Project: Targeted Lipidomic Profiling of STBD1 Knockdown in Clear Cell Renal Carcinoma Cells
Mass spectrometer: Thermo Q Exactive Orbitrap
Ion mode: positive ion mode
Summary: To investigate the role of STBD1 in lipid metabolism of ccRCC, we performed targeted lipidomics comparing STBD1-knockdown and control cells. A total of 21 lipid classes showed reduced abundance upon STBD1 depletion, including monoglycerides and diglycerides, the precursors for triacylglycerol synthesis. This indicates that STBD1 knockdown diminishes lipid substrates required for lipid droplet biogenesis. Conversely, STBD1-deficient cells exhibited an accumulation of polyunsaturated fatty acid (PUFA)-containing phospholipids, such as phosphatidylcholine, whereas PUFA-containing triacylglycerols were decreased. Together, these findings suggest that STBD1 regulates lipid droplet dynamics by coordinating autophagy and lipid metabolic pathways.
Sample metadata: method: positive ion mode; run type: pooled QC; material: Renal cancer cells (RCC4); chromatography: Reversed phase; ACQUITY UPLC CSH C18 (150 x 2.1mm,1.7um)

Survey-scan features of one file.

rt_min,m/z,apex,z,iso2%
5.63,824.580,8.5e4,1,-
5.63,772.550,7.9e4,1,-
5.63,840.575,7.8e4,1,-
5.63,760.585,7.7e4,1,-
5.63,838.559,6.7e4,-,-
5.63,820.547,6.6e4,1,-
5.63,782.569,6.5e4,1,-
5.63,502.317,6.0e4,-,-
5.63,790.559,5.9e4,1,-
5.63,854.540,5.5e4,-,-
5.63,587.393,5.2e4,1,-
5.63,818.589,5.0e4,-,-
5.63,814.559,4.9e4,1,-
5.63,846.563,4.9e4,-,-
5.63,786.604,4.8e4,-,-
5.63,785.604,4.5e4,-,-
5.63,516.333,4.5e4,-,-
5.63,762.565,4.3e4,-,-
5.63,753.614,4.1e4,-,-
5.63,812.542,3.7e4,-,-
5.63,748.549,3.7e4,-,-
5.65,508.458,7.4e4,-,-
5.65,428.385,3.7e4,-,-
5.68,513.536,6.5e5,1,6
5.68,886.560,4.1e4,1,-
5.71,473.265,3.9e4,-,-
5.73,441.298,5.2e4,-,-
5.76,464.432,4.2e4,-,-
5.76,469.510,4.2e4,-,-
5.76,673.529,4.1e4,1,-
5.76,650.476,4.0e4,1,-
5.79,387.290,5.6e4,-,-
5.79,557.563,5.5e4,1,-
5.84,939.596,5.7e5,1,20
5.84,955.571,5.7e5,1,26
5.84,934.641,4.7e5,1,18
5.84,596.224,2.7e5,1,36
5.84,528.499,2.2e5,1,-
5.84,519.140,1.1e5,1,-
5.84,661.465,7.5e4,1,-
